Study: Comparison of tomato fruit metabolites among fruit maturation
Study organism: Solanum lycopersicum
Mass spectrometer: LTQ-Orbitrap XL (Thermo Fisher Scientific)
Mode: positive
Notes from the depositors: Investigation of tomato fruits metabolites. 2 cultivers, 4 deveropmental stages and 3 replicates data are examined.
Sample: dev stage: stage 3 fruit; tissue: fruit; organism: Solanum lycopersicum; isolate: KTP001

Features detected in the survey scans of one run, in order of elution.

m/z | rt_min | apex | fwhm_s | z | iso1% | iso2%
327.082 | 17.10 | 4.8e4 | 13 | - | - | -
491.166 | 17.10 | 4.2e4 | 9 | - | - | -
249.060 | 17.10 | 3.5e4 | 8 | - | - | -
466.192 | 17.13 | 3.8e4 | 13 | - | - | -
199.314 | 17.16 | 6.5e4 | 13 | - | - | -
183.078 | 17.16 | 4.7e4 | 11 | - | - | -
578.266 | 17.16 | 4.6e4 | 11 | - | - | -
158.003 | 17.19 | 3.0e5 | 299 | - | - | -
388.160 | 17.19 | 1.5e5 | 13 | 1 | 19 | -
503.249 | 17.19 | 6.7e4 | 11 | - | - | -
235.175 | 17.19 | 4.3e4 | 31 | - | - | -
235.186 | 17.19 | 4.0e4 | 26 | - | - | -
578.061 | 17.23 | 3.5e4 | 15 | - | - | -
772.448 | 17.32 | 2.6e5 | 11 | 1 | 43 | 7
623.315 | 17.32 | 1.5e5 | 9 | 2 | 49 | -
295.102 | 17.32 | 1.0e5 | 11 | - | - | -
610.395 | 17.32 | 6.1e4 | 9 | - | - | -
325.113 | 17.32 | 5.3e4 | 11 | - | - | -
457.155 | 17.32 | 4.6e4 | 9 | - | - | -
577.958 | 17.32 | 3.8e4 | 17 | - | - | -
473.202 | 17.35 | 1.8e5 | 13 | 1 | 24 | -
490.228 | 17.35 | 8.3e4 | 11 | 1 | 22 | -
137.096 | 17.35 | 6.6e4 | 34 | - | - | -
207.138 | 17.38 | 8.9e4 | 13 | - | - | -
523.138 | 17.38 | 6.8e4 | 13 | 1 | 35 | -
455.191 | 17.38 | 6.1e4 | 9 | - | - | -
149.023 | 17.38 | 4.5e4 | 81 | - | - | -
151.097 | 17.38 | 3.5e4 | 106 | - | - | -
282.079 | 17.45 | 7.3e4 | 11 | - | - | -
199.311 | 17.48 | 7.4e4 | 59 | - | - | -
327.055 | 17.48 | 6.3e4 | 9 | - | - | -
286.111 | 17.48 | 4.0e4 | 16 | - | - | -
476.191 | 17.51 | 2.3e5 | 11 | 1 | 24 | -
207.159 | 17.51 | 1.9e5 | 21 | 1 | 9 | -
252.217 | 17.51 | 6.8e4 | 21 | - | - | -
581.186 | 17.51 | 5.7e4 | 9 | 1 | 32 | -
578.153 | 17.51 | 4.7e4 | 23 | - | - | -
434.238 | 17.53 | 1.6e5 | 23 | 1 | 20 | -
611.186 | 17.53 | 5.6e4 | 12 | - | - | -
578.168 | 17.53 | 4.4e4 | 9 | - | - | -
578.207 | 17.53 | 3.8e4 | 10 | - | - | -
272.186 | 17.56 | 1.3e5 | 25 | 1 | 20 | -
333.044 | 17.56 | 6.4e4 | 10 | - | - | -
633.143 | 17.56 | 5.8e4 | 15 | 1 | 31 | -
630.134 | 17.56 | 3.5e4 | 12 | - | - | -
436.218 | 17.59 | 1.2e5 | 12 | 1 | 21 | -
325.057 | 17.59 | 1.0e5 | 13 | 2 | 34 | -
1221.315 | 17.59 | 5.8e4 | 10 | 1 | 62 | -
577.991 | 17.59 | 4.2e4 | 15 | - | - | -
235.175 | 17.59 | 4.1e4 | 13 | - | - | -
317.069 | 17.59 | 3.6e4 | 12 | - | - | -
608.385 | 17.59 | 3.5e4 | 8 | - | - | -
449.108 | 17.62 | 1.4e5 | 13 | 1 | 19 | -
371.206 | 17.62 | 1.2e5 | 17 | 1 | 17 | -
578.043 | 17.62 | 5.0e4 | 17 | - | - | -
348.274 | 17.62 | 4.9e4 | 17 | - | - | -
338.196 | 17.62 | 3.7e4 | 17 | - | - | -
129.055 | 17.62 | 3.4e4 | 45 | - | - | -
724.266 | 17.64 | 7.7e4 | 10 | - | - | -
209.154 | 17.67 | 9.7e4 | 17 | - | - | -
267.159 | 17.67 | 4.5e4 | 22 | - | - | -
578.083 | 17.67 | 4.1e4 | 8 | - | - | -
577.977 | 17.67 | 4.1e4 | 12 | - | - | -
327.065 | 17.70 | 6.2e4 | 40 | - | - | -
312.123 | 17.73 | 1.3e5 | 12 | 1 | 20 | -
577.919 | 17.73 | 3.4e4 | 14 | - | - | -
535.202 | 17.76 | 1.6e5 | 11 | 1 | 24 | -
199.313 | 17.76 | 6.9e4 | 14 | - | - | -
327.071 | 17.76 | 6.8e4 | 15 | - | - | -
577.882 | 17.76 | 3.9e4 | 7 | - | - | -
135.117 | 17.82 | 4.3e4 | 25 | - | - | -
314.139 | 17.95 | 2.6e5 | 12 | 1 | 17 | -
348.274 | 17.95 | 5.8e4 | 15 | - | - | -
436.342 | 17.95 | 4.2e4 | 93 | - | - | -
238.191 | 17.99 | 8.9e4 | 12 | - | - | -
199.312 | 17.99 | 7.4e4 | 38 | - | - | -
800.346 | 17.99 | 4.2e4 | 10 | 1 | 38 | -
179.107 | 17.99 | 4.1e4 | 313 | - | - | -
727.208 | 18.02 | 2.9e5 | 11 | 1 | 33 | 10
595.166 | 18.02 | 6.5e4 | 11 | 1 | 41 | -
578.150 | 18.05 | 3.9e4 | 15 | - | - | -
237.112 | 18.05 | 3.5e4 | 13 | - | - | -
578.105 | 18.11 | 5.2e4 | 26 | - | - | -
493.181 | 18.11 | 4.0e4 | 9 | - | - | -
578.044 | 18.11 | 3.7e4 | 7 | - | - | -
320.186 | 18.14 | 1.3e5 | 11 | 1 | 26 | -
517.276 | 18.14 | 6.1e4 | 11 | - | - | -
185.117 | 18.14 | 4.7e4 | 29 | - | - | -
500.249 | 18.14 | 4.5e4 | 9 | - | - | -
577.871 | 18.14 | 3.6e4 | 29 | - | - | -
807.356 | 18.17 | 8.2e4 | 11 | 1 | 39 | -
327.054 | 18.17 | 3.7e4 | 9 | - | - | -
578.129 | 18.21 | 4.6e4 | 21 | - | - | -
506.202 | 18.24 | 6.0e4 | 13 | - | - | -
578.014 | 18.27 | 5.7e4 | 13 | - | - | -
327.059 | 18.27 | 5.0e4 | 11 | - | - | -
578.001 | 18.27 | 4.2e4 | 17 | - | - | -
327.070 | 18.27 | 4.0e4 | 11 | - | - | -
317.150 | 18.27 | 3.7e4 | 11 | - | - | -
577.958 | 18.27 | 3.6e4 | 11 | - | - | -
